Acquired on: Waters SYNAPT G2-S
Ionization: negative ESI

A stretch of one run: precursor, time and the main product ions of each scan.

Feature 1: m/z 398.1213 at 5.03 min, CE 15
109.029 3
148.052 10
189.089 4
217.085 5
234.112 4
318.169 100
319.172 33
319.946 3
398.121 40

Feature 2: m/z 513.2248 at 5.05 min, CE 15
150.068 40
157.087 19
163.076 7
164.084 13
179.106 34
322.173 9
336.190 40
337.197 87
338.203 27
513.225 100

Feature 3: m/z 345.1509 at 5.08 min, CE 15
88.012 22
159.128 18
173.119 20
181.122 22
216.978 36
234.103 21
241.121 24
260.119 32
294.243 21
345.151 100

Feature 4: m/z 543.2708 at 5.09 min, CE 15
78.958 2
112.015 3
113.025 4
201.012 3
227.889 3
277.730 2
325.154 2
362.164 3
445.118 2
543.270 100

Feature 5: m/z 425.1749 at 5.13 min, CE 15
149.060 16
150.063 5
204.113 6
218.131 14
219.137 100
220.142 14
263.126 38
264.132 8
357.058 6
425.174 23

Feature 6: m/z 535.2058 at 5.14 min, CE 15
344.156 11
345.153 4
358.167 8
359.179 100
360.180 7
360.186 5
361.182 5
379.312 6
473.139 4
535.205 86

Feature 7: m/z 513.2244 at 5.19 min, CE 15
85.029 13
113.024 11
150.069 14
157.086 15
179.109 9
228.945 9
336.188 24
337.198 79
338.200 27
513.224 100

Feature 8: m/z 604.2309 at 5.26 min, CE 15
112.985 6
189.173 3
221.102 4
341.144 5
357.050 4
357.056 5
428.204 100
429.208 44
430.200 5
604.231 17

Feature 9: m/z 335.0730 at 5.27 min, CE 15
131.050 6
158.034 5
158.040 13
159.044 100
160.047 7
207.856 5
225.868 10
243.875 5

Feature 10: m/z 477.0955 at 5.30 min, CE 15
164.009 8
174.032 10
199.038 22
201.018 22
242.056 16
257.078 9
286.048 11
301.068 100
302.070 16
477.094 18

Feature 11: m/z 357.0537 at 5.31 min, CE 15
158.036 45
159.030 17
159.045 100
203.072 13
206.846 10
213.125 15
221.081 12
225.854 10
266.826 19
357.049 42

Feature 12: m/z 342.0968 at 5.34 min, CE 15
122.038 7
135.044 24
147.083 3
262.142 100
263.146 25
342.095 20
342.101 15

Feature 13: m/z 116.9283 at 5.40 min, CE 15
77.478 34
93.727 100
99.926 31
100.119 45
116.927 28

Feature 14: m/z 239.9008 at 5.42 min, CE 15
76.971 28
93.035 19
107.056 25
130.964 17
131.900 100
148.900 34
150.914 24
151.919 16
161.896 20
207.859 17

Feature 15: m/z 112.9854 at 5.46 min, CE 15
101.054 100

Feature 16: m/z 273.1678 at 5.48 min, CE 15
93.045 44
124.007 46
163.040 38
167.144 31
193.158 40
206.081 40
210.853 100
213.147 69

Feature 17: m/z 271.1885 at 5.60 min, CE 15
124.007 58
126.100 66
137.096 32
155.101 44
155.108 100
170.054 83
186.013 30
193.086 49
210.878 32
271.186 69

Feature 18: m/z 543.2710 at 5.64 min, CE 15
301.136 1
319.092 5
320.094 8
321.098 4
337.239 1
461.135 2
496.121 3
497.124 2
525.265 1
543.271 100

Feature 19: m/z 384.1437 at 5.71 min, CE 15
79.958 3
106.981 3
124.007 6
220.064 65
221.066 7
222.060 3
384.144 100

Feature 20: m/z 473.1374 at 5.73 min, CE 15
116.015 20
163.075 27
189.053 17
253.120 24
254.128 19
297.110 79
297.203 31
298.114 32
407.127 20
473.139 100

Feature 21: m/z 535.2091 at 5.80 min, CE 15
99.007 47
133.015 59
167.023 65
242.877 68
243.995 51
263.092 87
287.125 71
289.113 47
411.059 100
531.488 52

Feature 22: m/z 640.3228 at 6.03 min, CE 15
116.928 21
267.103 17
541.255 21
542.265 14
577.164 33
594.166 100
595.164 27
595.176 31
595.196 21
640.318 17

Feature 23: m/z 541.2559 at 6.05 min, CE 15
75.009 1
85.029 1
113.025 2
301.179 1
393.223 1
481.241 1
511.247 2
523.246 2
524.248 1
541.256 100

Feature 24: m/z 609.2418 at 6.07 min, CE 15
163.075 8
299.125 10
420.104 6
475.152 100
476.153 20
533.226 26
533.236 6
541.256 7
542.262 6
563.242 5

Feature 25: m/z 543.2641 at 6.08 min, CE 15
113.024 4
163.076 19
241.003 10
276.132 4
299.122 17
475.151 100
476.155 33
477.156 4
543.261 6

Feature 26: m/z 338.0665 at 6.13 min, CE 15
148.077 40
159.046 41
160.048 17
216.060 18
216.066 24
258.112 100
259.118 28
279.139 20
297.134 12
313.151 41

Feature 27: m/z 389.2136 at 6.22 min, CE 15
86.032 19
95.015 20
113.024 61
167.145 25
183.138 16
213.148 64
214.151 46
251.072 15
253.085 17
389.213 100

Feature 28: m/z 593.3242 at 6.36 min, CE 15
113.023 9
116.929 10
291.168 7
313.212 10
329.036 7
388.812 7
525.262 100
526.270 37
547.242 12
593.317 7

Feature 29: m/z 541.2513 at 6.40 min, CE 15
85.029 4
113.024 8
150.069 15
179.107 6
185.118 4
350.207 4
364.220 21
365.229 39
366.234 6
541.254 100

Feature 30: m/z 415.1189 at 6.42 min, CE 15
85.029 100
86.032 59
113.024 64
151.110 93
195.100 81
271.099 47
272.128 54
279.120 51
329.063 54
372.039 64
